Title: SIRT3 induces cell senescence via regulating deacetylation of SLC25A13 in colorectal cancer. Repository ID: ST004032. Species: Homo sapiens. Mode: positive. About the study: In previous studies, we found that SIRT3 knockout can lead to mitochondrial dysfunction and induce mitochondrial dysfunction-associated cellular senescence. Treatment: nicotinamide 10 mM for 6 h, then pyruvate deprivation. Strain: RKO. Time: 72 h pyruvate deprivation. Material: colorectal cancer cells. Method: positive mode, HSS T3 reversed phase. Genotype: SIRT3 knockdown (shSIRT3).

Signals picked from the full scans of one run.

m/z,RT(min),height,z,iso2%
668.0818,2.52,3.0e5,-,-
105.0334,2.52,3.0e5,-,-
124.0520,2.53,1.9e6,-,-
637.1534,2.53,1.1e6,1,-
140.0698,2.53,7.7e5,-,-
915.1657,2.53,5.7e5,-,-
96.8410,2.53,5.0e5,-,-
669.0879,2.53,3.6e5,-,-
88.0218,2.53,3.4e5,-,-
181.0434,2.53,3.0e5,-,-
201.1224,2.53,2.6e5,-,-
123.0496,2.55,1.9e6,-,-
307.9108,2.55,4.6e5,-,-
362.0078,2.55,3.8e5,-,-
174.1117,2.55,3.7e5,-,-
182.5271,2.55,3.4e5,-,-
191.9706,2.55,3.2e5,-,-
227.1013,2.55,2.9e5,-,-
219.0177,2.55,2.9e5,-,-
444.1270,2.55,2.8e5,-,-
114.0547,2.56,1.9e6,-,-
380.1292,2.56,7.6e5,-,-
79.0182,2.56,3.6e5,-,-
215.1379,2.58,3.1e5,-,-
95.0604,2.58,3.0e5,-,-
124.0520,2.60,3.2e6,1,-
137.0388,2.60,9.2e5,-,-
310.0754,2.60,9.2e5,-,-
347.0232,2.60,4.7e5,-,-
221.0578,2.60,4.5e5,-,-
338.0729,2.60,3.7e5,-,-
362.0836,2.60,3.0e5,-,-
102.0549,2.61,3.7e6,-,-
96.0445,2.61,2.8e6,-,-
78.0340,2.61,4.1e5,-,-
125.0705,2.61,3.8e5,-,-
244.1279,2.61,3.4e5,-,-
250.0366,2.61,3.4e5,-,-
169.1215,2.61,2.7e5,-,-
80.0498,2.62,3.7e6,1,-
79.0417,2.62,6.8e5,-,-
110.0347,2.62,5.6e5,-,-
120.9804,2.62,4.7e5,-,-
99.0553,2.62,4.7e5,-,-
111.0802,2.62,4.3e5,-,-
139.0858,2.62,4.0e5,-,-
149.0814,2.62,3.2e5,-,-
138.0422,2.64,4.2e6,-,-
88.0759,2.64,2.0e6,-,-
129.0541,2.64,1.1e6,-,-
140.0698,2.64,6.8e5,-,-
406.1435,2.64,5.5e5,-,-
166.0856,2.64,4.1e5,-,-
163.0593,2.64,4.1e5,-,-
265.2512,2.64,3.0e5,-,-
81.0701,2.65,4.8e6,-,-
137.0384,2.65,1.8e6,-,-
254.5876,2.65,3.6e5,-,-
233.1120,2.67,1.7e6,-,-
167.1059,2.67,3.0e5,-,-
178.0854,2.67,2.9e5,-,-
157.0601,2.67,2.8e5,-,-
102.0913,2.68,4.6e6,-,-
143.0332,2.68,2.9e6,1,-
288.0936,2.68,9.3e5,-,-
461.0792,2.68,6.7e5,-,-
139.0384,2.68,6.1e5,-,-
100.0393,2.70,1.3e6,-,-
365.1379,2.70,4.4e5,-,-
396.1048,2.70,3.5e5,-,-
173.0803,2.71,3.1e5,-,-
153.0651,2.71,2.8e5,-,-
118.0860,2.73,3.4e6,-,-
108.0443,2.73,1.2e6,-,-
140.0698,2.73,7.1e5,-,-
118.0496,2.73,6.5e5,-,-
201.1223,2.73,2.7e5,-,-
164.0699,2.73,2.6e5,-,-
364.1343,2.74,2.0e6,-,-
228.0967,2.74,1.1e6,-,-
81.0450,2.74,2.7e5,-,-
137.0396,2.76,3.3e6,-,-
520.0971,2.76,2.1e6,1,-
219.0965,2.77,4.9e5,-,-
237.2200,2.77,3.8e5,-,-
169.0964,2.77,3.3e5,-,-
151.0746,2.79,3.9e5,-,-
174.0753,2.79,3.7e5,-,-
192.0858,2.79,3.0e5,-,-
243.0964,2.80,6.5e5,-,-
143.0808,2.80,4.2e5,-,-
296.0185,2.80,2.9e5,-,-
308.1076,2.80,2.7e5,-,-
197.0912,2.80,2.6e5,-,-
104.1069,2.82,4.6e6,-,-
90.9478,2.82,3.5e6,-,-
141.9579,2.82,3.2e6,-,-
182.9843,2.82,1.7e6,-,-
152.0311,2.82,1.6e6,-,-
115.0364,2.82,1.6e6,-,-
